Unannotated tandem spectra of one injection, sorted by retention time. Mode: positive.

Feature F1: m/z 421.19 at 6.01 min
[195.117, 254]; [211.112, 267]; [227.107, 256]; [229.122, 303]; [241.122, 309];
[255.102, 262]; [255.139, 334]; [265.122, 261]; [283.096, 279]; [283.132, 349];
[297.148, 370]; [311.129, 286]; [315.123, 315]; [315.159, 285]; [329.140, 282];
[339.159, 277]; [343.120, 354]; [343.157, 456]; [357.175, 318]; [361.125, 338];
[361.166, 306]; [375.180, 280]; [385.167, 346]; [389.128, 381]; [389.174, 405];
[403.138, 373]; [403.185, 512]; [421.190, 999]

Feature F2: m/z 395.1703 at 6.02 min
[157.101, 401]; [183.117, 315]; [187.112, 355]; [201.091, 345]; [203.107, 383];
[215.107, 546]; [229.085, 315]; [229.122, 415]; [239.107, 336]; [243.102, 412];
[243.138, 344]; [257.117, 440]; [271.133, 678]; [275.128, 332]; [285.112, 351];
[285.149, 377]; [289.144, 387]; [299.128, 620]; [303.124, 401]; [313.143, 357];
[317.139, 657]; [331.155, 527]; [335.146, 305]; [345.135, 374]; [359.149, 523];
[363.149, 472]; [377.160, 787]; [395.172, 999]

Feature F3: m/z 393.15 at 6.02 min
[157.101, 106]; [171.117, 103]; [199.113, 135]; [211.111, 113]; [213.091, 114];
[227.107, 126]; [229.122, 111]; [241.123, 128]; [255.102, 113]; [269.117, 156];
[269.152, 113]; [273.113, 117]; [283.132, 114]; [287.128, 198]; [297.113, 103];
[297.149, 104]; [301.143, 131]; [315.123, 194]; [329.139, 176]; [329.176, 129];
[333.135, 135]; [343.119, 115]; [347.150, 168]; [357.172, 121]; [361.133, 199];
[375.140, 208]; [375.186, 149]; [393.153, 999]

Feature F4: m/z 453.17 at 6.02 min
[109.065, 510]; [123.080, 459]; [177.091, 525]; [199.111, 650]; [211.112, 481];
[227.107, 584]; [229.123, 506]; [241.123, 555]; [243.102, 615]; [255.103, 694];
[269.117, 684]; [271.133, 461]; [283.097, 479]; [283.132, 494]; [287.128, 624];
[297.112, 679]; [311.127, 666]; [315.122, 514]; [329.139, 999]; [343.120, 562];
[343.155, 470]; [357.133, 613]; [361.130, 471]; [375.144, 752]; [389.164, 649];
[403.140, 583]; [435.167, 550]; [447.348, 604]

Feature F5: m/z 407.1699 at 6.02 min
[187.113, 621]; [201.091, 632]; [211.112, 611]; [215.107, 725]; [229.087, 606];
[229.122, 727]; [243.102, 800]; [243.138, 660]; [257.117, 919]; [271.097, 759];
[271.131, 700]; [285.110, 788]; [285.146, 965]; [299.089, 627]; [299.126, 682];
[303.120, 765]; [303.157, 630]; [313.105, 753]; [313.142, 668]; [327.157, 688];
[331.118, 999]; [331.150, 754]; [345.172, 850]; [349.128, 699]; [373.163, 792];
[377.121, 634]; [391.129, 646]; [391.174, 736]

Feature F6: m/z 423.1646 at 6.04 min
[211.112, 136]; [213.093, 120]; [215.108, 113]; [229.124, 113]; [239.108, 135];
[241.122, 122]; [253.124, 117]; [257.117, 176]; [267.104, 125]; [271.099, 106];
[281.118, 128]; [285.115, 233]; [299.130, 213]; [313.109, 121]; [313.145, 116];
[317.141, 132]; [327.125, 177]; [331.121, 111]; [331.157, 110]; [345.136, 288];
[359.153, 157]; [363.152, 202]; [373.134, 117]; [377.162, 114]; [387.140, 142];
[391.138, 189]; [405.150, 195]; [423.168, 999]

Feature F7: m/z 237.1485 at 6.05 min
[81.070, 21]; [93.070, 36]; [99.044, 35]; [105.070, 23]; [107.086, 34];
[109.065, 50]; [119.086, 34]; [121.065, 57]; [121.101, 24]; [131.086, 45];
[133.101, 28]; [135.080, 55]; [135.117, 21]; [137.060, 66]; [139.076, 37];
[144.093, 25]; [151.075, 28]; [159.117, 301]; [161.096, 28]; [163.075, 100];
[173.133, 33]; [177.091, 22]; [177.128, 92]; [181.086, 171]; [191.143, 22];
[201.127, 27]; [219.138, 88]; [237.149, 999]

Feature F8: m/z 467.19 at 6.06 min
[107.086, 630]; [135.081, 525]; [145.102, 508]; [147.081, 605]; [229.123, 545];
[255.103, 506]; [257.118, 543]; [269.117, 763]; [273.112, 641]; [283.097, 647];
[283.132, 602]; [297.111, 621]; [297.148, 533]; [311.128, 999]; [315.123, 523];
[325.143, 585]; [329.139, 682]; [343.118, 555]; [343.156, 659]; [357.133, 844];
[371.151, 733]; [375.146, 518]; [385.167, 642]; [389.162, 536]; [399.145, 707];
[431.171, 581]; [447.346, 641]; [449.181, 721]

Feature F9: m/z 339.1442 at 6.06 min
[119.085, 367]; [133.101, 357]; [145.101, 343]; [157.101, 350]; [159.080, 398];
[173.096, 659]; [175.113, 361]; [177.091, 354]; [187.112, 416]; [191.107, 371];
[201.091, 628]; [205.124, 354]; [215.107, 602]; [219.102, 597]; [229.086, 361];
[233.117, 670]; [243.101, 480]; [247.096, 374]; [261.112, 755]; [275.128, 472];
[279.123, 442]; [289.108, 376]; [293.139, 478]; [303.158, 393]; [307.119, 434];
[321.133, 615]; [321.170, 535]; [339.141, 999]

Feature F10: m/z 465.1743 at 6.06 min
[83.049, 92]; [95.049, 115]; [97.065, 95]; [109.065, 112]; [119.086, 118];
[161.096, 94]; [173.097, 115]; [225.128, 94]; [227.107, 105]; [241.123, 117];
[269.117, 115]; [281.118, 139]; [283.133, 104]; [295.098, 87]; [295.133, 92];
[309.111, 124]; [323.128, 125]; [327.124, 122]; [341.138, 142]; [345.134, 92];
[355.119, 91]; [369.133, 133]; [373.130, 107]; [387.144, 128]; [415.141, 109];
[433.154, 161]; [447.163, 143]; [465.180, 999]

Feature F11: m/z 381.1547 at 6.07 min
[145.102, 286]; [171.117, 246]; [173.096, 255]; [189.091, 254]; [199.112, 256];
[201.090, 325]; [215.107, 427]; [229.122, 367]; [243.102, 405]; [243.139, 316];
[257.117, 432]; [261.112, 288]; [271.133, 306]; [275.128, 350]; [285.112, 428];
[289.113, 245]; [289.142, 289]; [303.122, 619]; [303.159, 288]; [317.139, 435];
[321.134, 367]; [331.118, 363]; [335.149, 354]; [345.133, 340]; [349.130, 378];
[363.141, 467]; [363.188, 241]; [381.154, 999]

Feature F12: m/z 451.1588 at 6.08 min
[86.097, 115]; [114.092, 265]; [123.080, 95]; [143.086, 129]; [145.134, 278];
[147.081, 91]; [213.092, 88]; [267.102, 87]; [281.117, 116]; [299.127, 108];
[309.149, 100]; [327.123, 92]; [327.159, 99]; [337.143, 96]; [341.139, 112];
[355.155, 102]; [359.153, 115]; [373.125, 130]; [373.167, 117]; [387.140, 119];
[387.183, 91]; [391.140, 87]; [407.168, 243]; [415.176, 103]; [419.128, 147];
[433.196, 125]; [447.348, 108]; [451.153, 999]

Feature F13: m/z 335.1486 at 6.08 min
[119.085, 175]; [131.086, 161]; [145.101, 206]; [157.101, 240]; [159.117, 159];
[171.117, 205]; [173.096, 279]; [183.116, 181]; [185.133, 159]; [187.112, 193];
[197.096, 179]; [201.090, 176]; [201.128, 168]; [215.106, 289]; [229.087, 184];
[229.122, 254]; [243.138, 343]; [257.116, 278]; [261.149, 159]; [271.133, 326];
[275.128, 323]; [289.143, 512]; [299.127, 222]; [299.164, 185]; [303.126, 181];
[317.137, 447]; [317.176, 280]; [335.148, 999]

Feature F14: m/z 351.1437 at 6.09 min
[157.101, 207]; [159.117, 223]; [171.117, 212]; [173.096, 191]; [185.096, 226];
[187.112, 216]; [189.091, 188]; [199.112, 230]; [203.107, 205]; [213.091, 209];
[217.122, 241]; [227.107, 204]; [227.144, 173]; [231.101, 231]; [245.117, 295];
[259.098, 208]; [259.132, 188]; [273.111, 295]; [287.128, 182]; [287.164, 235];
[291.130, 397]; [305.138, 290]; [305.174, 172]; [315.159, 224]; [319.122, 247];
[333.134, 303]; [333.170, 290]; [351.145, 999]

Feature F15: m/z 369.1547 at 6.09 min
[145.101, 479]; [159.117, 476]; [173.096, 462]; [175.076, 498]; [175.113, 481];
[185.096, 473]; [187.112, 488]; [189.092, 583]; [203.107, 769]; [213.092, 671];
[217.087, 527]; [217.122, 527]; [231.102, 967]; [245.118, 900]; [249.111, 576];
[259.096, 703]; [263.127, 576]; [273.112, 859]; [277.108, 578]; [291.122, 999];
[305.138, 608]; [309.135, 548]; [319.117, 764]; [323.149, 506]; [333.132, 494];
[337.129, 579]; [351.141, 566]; [369.151, 965]

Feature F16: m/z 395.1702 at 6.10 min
[101.060, 462]; [118.086, 539]; [171.117, 286]; [173.096, 275]; [201.091, 329];
[211.112, 331]; [215.107, 372]; [229.122, 428]; [243.102, 324]; [243.138, 330];
[250.084, 471]; [257.118, 438]; [271.133, 497]; [275.128, 288]; [285.112, 398];
[289.144, 348]; [299.128, 432]; [303.123, 345]; [313.143, 371]; [317.139, 572];
[331.153, 587]; [335.150, 315]; [345.134, 377]; [349.165, 324]; [359.149, 440];
[363.150, 457]; [377.159, 625]; [395.172, 999]

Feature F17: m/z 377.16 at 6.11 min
[129.055, 215]; [157.101, 139]; [167.144, 193]; [183.117, 128]; [201.091, 155];
[211.112, 132]; [225.128, 127]; [229.122, 143]; [239.107, 143]; [243.139, 131];
[253.123, 196]; [257.116, 154]; [271.133, 199]; [285.149, 223]; [295.133, 129];
[299.128, 277]; [299.165, 131]; [313.143, 280]; [313.180, 140]; [315.157, 128];
[317.142, 125]; [331.155, 271]; [341.137, 153]; [341.175, 127]; [345.139, 208];
[359.150, 402]; [359.193, 154]; [377.161, 999]

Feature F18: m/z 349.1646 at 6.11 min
[119.086, 245]; [157.101, 295]; [171.117, 302]; [173.097, 238]; [183.118, 245];
[197.132, 221]; [199.112, 266]; [201.091, 236]; [211.112, 288]; [215.108, 310];
[225.128, 293]; [229.122, 375]; [239.143, 215]; [243.101, 275]; [243.138, 435];
[257.116, 310]; [257.153, 369]; [271.096, 252]; [271.133, 406]; [285.148, 513];
[289.145, 333]; [303.123, 224]; [303.159, 504]; [313.143, 393]; [317.107, 239];
[317.142, 235]; [331.154, 595]; [349.166, 999]

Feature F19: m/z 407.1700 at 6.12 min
[145.101, 134]; [171.116, 140]; [197.132, 136]; [211.112, 126]; [215.107, 154];
[227.107, 177]; [241.123, 179]; [255.103, 140]; [255.138, 163]; [269.117, 220];
[269.153, 130]; [283.133, 253]; [287.127, 139]; [297.113, 126]; [297.148, 125];
[301.143, 171]; [311.127, 169]; [315.159, 133]; [325.143, 139]; [329.139, 227];
[343.155, 191]; [347.152, 159]; [357.134, 126]; [361.166, 182]; [371.148, 167];
[375.149, 198]; [389.161, 309]; [407.170, 999]

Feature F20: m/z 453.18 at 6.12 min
[109.065, 175]; [173.096, 178]; [175.076, 208]; [189.091, 175]; [197.097, 190];
[213.091, 184]; [215.107, 174]; [227.107, 234]; [255.101, 202]; [255.137, 175];
[269.117, 330]; [283.095, 179]; [283.132, 230]; [287.128, 260]; [297.112, 243];
[311.128, 209]; [315.122, 287]; [329.139, 271]; [343.119, 266]; [347.148, 195];
[357.133, 305]; [375.142, 283]; [389.160, 217]; [403.139, 259]; [417.154, 182];
[421.149, 320]; [447.349, 265]; [453.180, 999]

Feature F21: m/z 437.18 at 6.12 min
[161.096, 401]; [173.096, 395]; [211.112, 396]; [225.128, 413]; [227.107, 379];
[239.107, 415]; [253.122, 612]; [257.117, 449]; [267.102, 424]; [271.133, 465];
[281.117, 687]; [285.112, 506]; [285.148, 432]; [295.132, 523]; [299.128, 587];
[313.143, 824]; [327.123, 525]; [327.160, 456]; [331.155, 430]; [341.139, 520];
[355.153, 403]; [359.151, 716]; [373.170, 580]; [387.144, 551]; [391.176, 448];
[401.160, 429]; [405.163, 792]; [419.172, 999]

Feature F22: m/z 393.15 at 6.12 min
[157.101, 112]; [171.117, 112]; [173.096, 141]; [199.112, 111]; [213.093, 131];
[215.107, 112]; [227.107, 176]; [241.122, 184]; [255.102, 131]; [255.138, 135];
[269.118, 182]; [269.150, 133]; [273.113, 113]; [283.133, 138]; [287.128, 219];
[297.112, 131]; [301.143, 111]; [315.122, 226]; [315.158, 126]; [329.139, 170];
[333.134, 133]; [347.149, 159]; [357.134, 138]; [357.166, 127]; [361.132, 178];
[375.140, 239]; [375.184, 148]; [393.154, 999]

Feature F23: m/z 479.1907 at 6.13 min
[79.055, 592]; [107.086, 806]; [109.065, 639]; [123.081, 605]; [159.080, 345];
[161.096, 633]; [175.075, 346]; [185.096, 555]; [203.108, 448]; [215.107, 604];
[225.091, 343]; [227.107, 343]; [255.102, 348]; [269.117, 539]; [295.132, 545];
[309.112, 521]; [309.149, 658]; [323.127, 640]; [339.159, 554]; [341.139, 698];
[373.166, 665]; [383.148, 532]; [401.121, 351]; [415.178, 745]; [443.165, 350];
[447.171, 800]; [447.348, 630]; [461.184, 999]

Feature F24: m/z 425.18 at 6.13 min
[173.096, 626]; [213.092, 585]; [215.107, 720]; [217.086, 547]; [227.106, 757];
[229.122, 611]; [241.123, 729]; [245.117, 635]; [269.117, 856]; [273.112, 529];
[283.133, 599]; [287.128, 999]; [297.112, 602]; [301.108, 611]; [301.144, 715];
[315.086, 538]; [315.123, 937]; [329.139, 954]; [333.135, 617]; [347.113, 678];
[347.149, 909]; [357.134, 528]; [361.169, 669]; [375.145, 711]; [389.157, 599];
[393.111, 530]; [393.164, 585]; [407.174, 679]

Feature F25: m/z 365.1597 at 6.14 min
[145.102, 227]; [157.101, 264]; [171.117, 288]; [185.097, 262]; [187.112, 220];
[189.091, 231]; [199.112, 291]; [203.107, 235]; [213.127, 226]; [217.122, 231];
[227.107, 380]; [231.102, 248]; [241.123, 292]; [245.117, 258]; [255.138, 231];
[259.133, 314]; [269.118, 244]; [273.147, 245]; [287.128, 503]; [301.143, 491];
[305.139, 323]; [315.123, 246]; [319.154, 415]; [329.139, 274]; [333.137, 303];
[347.150, 487]; [347.187, 224]; [365.160, 999]

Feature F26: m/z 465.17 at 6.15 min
[105.070, 507]; [119.086, 575]; [133.102, 508]; [147.081, 527]; [173.097, 694];
[175.075, 537]; [197.097, 533]; [227.108, 515]; [241.123, 574]; [253.123, 884];
[255.102, 522]; [257.117, 620]; [281.118, 659]; [283.133, 524]; [299.128, 583];
[309.112, 533]; [309.150, 586]; [313.144, 555]; [323.165, 511]; [327.160, 518];
[341.140, 699]; [355.156, 540]; [369.134, 723]; [387.141, 999]; [433.152, 974];
[447.156, 851]; [447.214, 507]; [447.346, 599]

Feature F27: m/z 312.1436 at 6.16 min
[132.081, 43]; [150.092, 387]; [176.071, 78]; [178.086, 109]; [192.102, 378];
[220.097, 330]; [224.129, 40]; [234.112, 59]; [252.123, 999]; [280.118, 61];
[294.136, 48]; [312.144, 318]

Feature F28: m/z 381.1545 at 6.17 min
[157.101, 228]; [159.081, 215]; [171.117, 226]; [173.096, 246]; [187.112, 203];
[199.111, 198]; [201.091, 250]; [215.107, 282]; [229.123, 271]; [243.102, 315];
[243.139, 244]; [257.117, 337]; [271.133, 232]; [275.128, 226]; [285.112, 295];
[285.148, 284]; [289.110, 211]; [299.163, 237]; [303.123, 373]; [303.158, 202];
[317.138, 324]; [331.118, 251]; [335.149, 251]; [345.171, 218]; [349.130, 366];
[363.142, 355]; [363.183, 260]; [381.153, 999]

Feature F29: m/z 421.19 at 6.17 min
[133.101, 405]; [159.080, 446]; [213.125, 389]; [225.125, 411]; [227.105, 414];
[255.102, 568]; [255.136, 413]; [269.115, 551]; [269.151, 397]; [283.129, 412];
[297.114, 502]; [297.146, 446]; [301.140, 384]; [311.124, 512]; [315.120, 457];
[315.157, 401]; [325.140, 589]; [339.157, 612]; [343.122, 593]; [343.155, 680];
[357.170, 599]; [361.126, 475]; [361.165, 440]; [385.162, 668]; [389.119, 664];
[403.127, 540]; [403.181, 696]; [421.184, 999]

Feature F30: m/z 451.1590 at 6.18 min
[107.085, 77]; [114.091, 109]; [119.085, 92]; [145.133, 95]; [227.106, 75];
[239.108, 116]; [267.139, 112]; [269.115, 81]; [271.131, 75]; [285.110, 116];
[295.130, 114]; [309.145, 83]; [313.105, 91]; [313.141, 90]; [317.136, 81];
[327.120, 131]; [331.114, 77]; [355.152, 83]; [373.126, 123]; [387.178, 81];
[391.137, 82]; [401.120, 87]; [415.175, 124]; [419.128, 141]; [433.143, 115];
[433.186, 109]; [447.343, 92]; [451.153, 999]

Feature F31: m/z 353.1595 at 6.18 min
[145.101, 463]; [159.081, 516]; [161.096, 483]; [171.117, 454]; [173.096, 724];
[187.075, 449]; [187.112, 695]; [201.091, 579]; [201.127, 466]; [203.107, 467];
[205.123, 549]; [215.107, 771]; [229.123, 742]; [243.101, 528]; [243.138, 479];
[247.133, 773]; [257.116, 610]; [261.111, 484]; [271.133, 458]; [275.128, 932];
[289.144, 828]; [293.138, 468]; [303.123, 525]; [307.154, 702]; [317.139, 615];
[321.135, 548]; [335.149, 999]; [353.160, 961]

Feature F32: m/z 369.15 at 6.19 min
[119.086, 387]; [157.101, 378]; [159.117, 381]; [161.096, 402]; [173.096, 424];
[175.075, 404]; [185.097, 389]; [187.112, 391]; [189.092, 557]; [203.106, 582];
[217.086, 481]; [217.122, 468]; [227.108, 410]; [231.102, 879]; [245.117, 878];
[249.111, 458]; [259.096, 672]; [259.134, 399]; [263.126, 488]; [273.112, 731];
[277.105, 420]; [287.127, 401]; [291.122, 999]; [305.139, 535]; [319.117, 458];
[337.126, 380]; [351.141, 579]; [369.149, 653]

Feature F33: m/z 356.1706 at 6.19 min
[162.091, 579]; [163.076, 91]; [190.085, 144]; [191.107, 94]; [194.118, 397];
[201.091, 91]; [222.113, 777]; [232.099, 125]; [233.118, 107]; [236.129, 288];
[247.097, 86]; [254.139, 999]; [261.112, 172]; [264.124, 312]; [275.128, 92];
[279.122, 193]; [282.135, 86]; [289.107, 109]; [293.138, 194]; [296.149, 884];
[303.158, 89]; [307.117, 158]; [321.133, 260]; [321.169, 140]; [324.107, 89];
[324.145, 312]; [338.162, 102]; [339.144, 225]

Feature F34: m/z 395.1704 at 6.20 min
[157.101, 262]; [171.117, 275]; [173.096, 271]; [187.111, 267]; [201.091, 334];
[211.112, 274]; [215.107, 323]; [229.122, 309]; [243.138, 322]; [257.117, 383];
[271.133, 495]; [275.129, 267]; [285.112, 388]; [285.148, 322]; [289.107, 261];
[289.139, 275]; [299.128, 374]; [303.123, 318]; [313.143, 284]; [317.139, 607];
[331.155, 413]; [335.150, 294]; [345.134, 373]; [349.165, 309]; [359.149, 435];
[363.149, 378]; [377.160, 471]; [395.170, 999]

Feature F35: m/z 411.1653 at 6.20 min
[173.096, 408]; [175.076, 316]; [187.112, 278]; [199.112, 275]; [203.107, 273];
[213.093, 313]; [227.107, 470]; [231.101, 336]; [241.086, 297]; [241.123, 301];
[245.117, 416]; [255.102, 325]; [259.097, 274]; [273.112, 529]; [287.128, 541];
[301.107, 327]; [301.143, 317]; [305.138, 297]; [315.122, 569]; [315.158, 309];
[319.118, 281]; [333.134, 464]; [347.152, 278]; [351.147, 269]; [361.129, 339];
[379.138, 314]; [393.152, 415]; [411.167, 999]

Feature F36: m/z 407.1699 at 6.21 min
[169.101, 129]; [171.117, 150]; [181.102, 132]; [185.097, 139]; [197.133, 136];
[199.112, 135]; [211.112, 130]; [213.127, 158]; [227.108, 129]; [237.128, 133];
[241.123, 183]; [255.139, 194]; [269.118, 199]; [269.153, 133]; [283.133, 232];
[287.128, 190]; [301.143, 252]; [311.127, 211]; [325.143, 150]; [329.139, 219];
[343.155, 236]; [347.151, 181]; [357.134, 133]; [361.165, 225]; [371.147, 185];
[375.152, 182]; [389.158, 349]; [407.170, 999]

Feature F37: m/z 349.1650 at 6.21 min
[119.086, 201]; [145.101, 199]; [157.102, 304]; [159.117, 242]; [171.117, 240];
[173.096, 226]; [183.117, 193]; [185.096, 211]; [201.090, 239]; [215.107, 255];
[225.128, 257]; [229.086, 207]; [229.122, 266]; [243.102, 214]; [243.138, 440];
[253.123, 223]; [257.115, 219]; [257.153, 385]; [271.099, 193]; [271.133, 311];
[285.148, 446]; [289.144, 277]; [303.123, 193]; [303.159, 440]; [313.143, 271];
[317.143, 207]; [331.154, 653]; [349.166, 999]

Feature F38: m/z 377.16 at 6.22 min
[119.086, 109]; [157.102, 108]; [169.101, 109]; [173.097, 119]; [183.118, 148];
[187.112, 100]; [189.091, 113]; [211.112, 125]; [215.107, 143]; [239.107, 131];
[243.138, 158]; [253.122, 180]; [257.119, 137]; [267.138, 111]; [271.133, 232];
[281.117, 124]; [285.148, 164]; [299.128, 206]; [299.164, 113]; [313.143, 197];
[313.180, 106]; [317.138, 180]; [331.155, 209]; [341.140, 126]; [345.139, 143];
[359.148, 277]; [359.187, 107]; [377.160, 999]

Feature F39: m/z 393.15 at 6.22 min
[157.102, 122]; [199.112, 114]; [213.127, 109]; [215.107, 145]; [227.107, 148];
[241.123, 132]; [255.102, 153]; [255.138, 119]; [269.119, 168]; [269.150, 139];
[273.112, 115]; [283.133, 107]; [287.128, 172]; [297.112, 114]; [297.148, 107];
[301.108, 133]; [301.143, 161]; [315.123, 175]; [315.159, 118]; [329.146, 151];
[329.170, 139]; [333.134, 125]; [347.149, 127]; [357.171, 147]; [361.132, 159];
[375.140, 208]; [375.188, 120]; [393.154, 999]

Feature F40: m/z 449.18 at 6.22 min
[109.065, 558]; [123.081, 591]; [211.112, 564]; [223.113, 455]; [225.128, 489];
[227.107, 452]; [237.128, 437]; [239.144, 440]; [255.138, 526]; [265.123, 499];
[281.118, 459]; [283.133, 708]; [307.133, 461]; [311.127, 639]; [325.106, 498];
[325.144, 555]; [339.124, 453]; [343.119, 415]; [343.155, 453]; [353.138, 363];
[371.150, 703]; [381.133, 461]; [385.167, 536]; [389.122, 394]; [389.166, 511];
[403.177, 531]; [417.159, 999]; [431.166, 981]

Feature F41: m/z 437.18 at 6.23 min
[157.102, 552]; [169.101, 480]; [173.096, 485]; [199.112, 591]; [213.092, 577];
[227.107, 490]; [239.107, 516]; [253.123, 640]; [267.138, 618]; [271.133, 609];
[285.112, 679]; [285.148, 556]; [295.133, 621]; [299.127, 668]; [313.143, 715];
[317.139, 572]; [327.124, 640]; [331.154, 563]; [341.140, 930]; [345.135, 630];
[359.150, 954]; [373.166, 635]; [377.162, 521]; [387.144, 738]; [391.176, 518];
[401.157, 657]; [405.162, 948]; [419.172, 999]

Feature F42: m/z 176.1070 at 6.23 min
[84.044, 65]; [91.054, 91]; [97.008, 18]; [105.854, 15]; [106.073, 18];
[106.992, 32]; [116.071, 18]; [117.070, 270]; [125.002, 74]; [131.086, 26];
[132.081, 87]; [158.003, 31]; [159.080, 82]; [176.107, 999]

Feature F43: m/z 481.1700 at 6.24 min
[107.086, 105]; [109.065, 127]; [119.086, 102]; [123.080, 94]; [151.076, 110];
[161.096, 102]; [173.096, 124]; [215.107, 105]; [229.086, 101]; [239.108, 118];
[241.123, 104]; [253.123, 134]; [267.103, 102]; [267.137, 97]; [283.132, 96];
[285.113, 102]; [297.148, 107]; [311.127, 112]; [325.144, 130]; [339.160, 99];
[343.118, 117]; [343.155, 119]; [357.135, 122]; [403.138, 127]; [417.158, 125];
[447.347, 125]; [449.142, 152]; [481.164, 999]

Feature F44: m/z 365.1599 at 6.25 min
[157.101, 251]; [171.117, 249]; [173.096, 253]; [199.112, 334]; [203.106, 228];
[213.127, 316]; [217.122, 225]; [227.107, 294]; [231.138, 233]; [241.123, 333];
[245.118, 273]; [259.134, 313]; [259.168, 210]; [269.118, 298]; [273.115, 276];
[273.146, 276]; [283.133, 252]; [287.128, 487]; [301.143, 482]; [301.180, 253];
[305.139, 283]; [319.154, 340]; [329.138, 227]; [329.176, 210]; [333.137, 282];
[347.150, 497]; [347.187, 318]; [365.160, 999]

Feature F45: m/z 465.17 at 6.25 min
[109.065, 591]; [135.081, 541]; [145.101, 620]; [157.102, 608]; [161.096, 545];
[173.096, 668]; [189.091, 584]; [197.098, 554]; [211.113, 530]; [237.128, 565];
[239.107, 592]; [253.122, 752]; [281.116, 591]; [295.132, 604]; [299.127, 643];
[309.113, 571]; [313.143, 714]; [327.123, 542]; [327.158, 539]; [341.140, 741];
[359.148, 589]; [369.133, 625]; [373.129, 561]; [387.146, 678]; [415.142, 580];
[433.149, 999]; [447.164, 864]; [447.346, 814]

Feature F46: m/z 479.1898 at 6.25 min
[83.050, 90]; [109.065, 154]; [119.086, 95]; [123.080, 220]; [147.081, 94];
[173.096, 165]; [213.092, 156]; [215.106, 180]; [227.107, 160]; [239.108, 146];
[267.138, 90]; [281.118, 146]; [283.131, 133]; [295.131, 173]; [309.148, 93];
[323.128, 172]; [337.143, 163]; [341.139, 143]; [355.154, 167]; [369.135, 171];
[383.150, 197]; [387.146, 168]; [401.160, 197]; [433.191, 147]; [447.173, 229];
[447.346, 161]; [461.184, 185]; [479.196, 999]

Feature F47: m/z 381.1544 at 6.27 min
[171.117, 191]; [173.097, 208]; [187.112, 198]; [201.091, 213]; [215.107, 279];
[229.122, 299]; [243.102, 248]; [257.117, 248]; [261.111, 190]; [271.098, 197];
[271.133, 209]; [275.128, 225]; [285.112, 255]; [285.149, 206]; [289.113, 198];
[289.141, 194]; [303.123, 336]; [303.159, 181]; [317.139, 237]; [317.175, 214];
[321.135, 191]; [331.118, 227]; [335.148, 205]; [345.135, 182]; [349.131, 264];
[363.141, 280]; [363.184, 223]; [381.154, 999]

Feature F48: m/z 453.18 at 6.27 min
[173.096, 155]; [199.112, 150]; [211.113, 138]; [215.108, 145]; [225.128, 161];
[227.107, 165]; [241.122, 134]; [253.123, 131]; [255.102, 181]; [269.118, 178];
[271.134, 162]; [283.097, 157]; [283.133, 159]; [287.128, 147]; [297.112, 189];
[297.148, 148]; [301.107, 193]; [301.144, 161]; [315.122, 184]; [329.139, 148];
[343.118, 196]; [357.132, 189]; [357.170, 153]; [375.142, 268]; [403.139, 137];
[421.151, 191]; [435.167, 139]; [453.180, 999]

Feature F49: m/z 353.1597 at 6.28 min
[145.101, 430]; [159.080, 343]; [159.117, 419]; [171.117, 353]; [173.097, 470];
[175.111, 365]; [187.111, 543]; [191.107, 356]; [201.091, 495]; [201.127, 379];
[203.106, 337]; [215.107, 633]; [229.122, 729]; [233.117, 471]; [243.102, 387];
[243.139, 407]; [247.133, 572]; [257.117, 440]; [261.113, 481]; [275.128, 678];
[289.144, 619]; [293.139, 396]; [303.123, 500]; [307.154, 474]; [317.138, 388];
[321.136, 357]; [335.150, 682]; [353.160, 999]

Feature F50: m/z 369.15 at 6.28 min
[145.101, 416]; [157.101, 398]; [161.097, 460]; [173.096, 495]; [175.076, 386];
[185.096, 459]; [187.112, 422]; [189.091, 514]; [203.107, 735]; [213.092, 579];
[215.107, 389]; [217.087, 427]; [217.123, 505]; [231.102, 999]; [245.117, 756];
[247.133, 430]; [259.097, 699]; [263.127, 484]; [273.112, 759]; [273.148, 412];
[277.105, 433]; [291.122, 837]; [305.138, 520]; [309.130, 386]; [319.117, 571];
[337.126, 607]; [351.140, 623]; [369.154, 701]

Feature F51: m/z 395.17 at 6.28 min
[157.101, 254]; [171.117, 301]; [187.112, 256]; [201.090, 320]; [211.112, 280];
[215.107, 320]; [225.128, 259]; [229.122, 431]; [243.102, 327]; [243.138, 336];
[253.122, 283]; [257.117, 485]; [271.133, 513]; [275.128, 287]; [285.112, 335];
[285.147, 292]; [289.143, 394]; [299.127, 541]; [303.124, 371]; [317.139, 597];
[331.154, 506]; [335.150, 294]; [345.134, 373]; [349.166, 270]; [359.150, 356];
[363.146, 421]; [377.161, 526]; [395.170, 999]

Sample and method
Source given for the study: environmental samples
Mass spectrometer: Q Exactive
Study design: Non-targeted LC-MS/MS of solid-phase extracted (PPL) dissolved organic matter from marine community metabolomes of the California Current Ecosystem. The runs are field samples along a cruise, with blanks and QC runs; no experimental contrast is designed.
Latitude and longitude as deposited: 34.85 N, 121.57 W
Material: seawater dissolved organic matter
Extract: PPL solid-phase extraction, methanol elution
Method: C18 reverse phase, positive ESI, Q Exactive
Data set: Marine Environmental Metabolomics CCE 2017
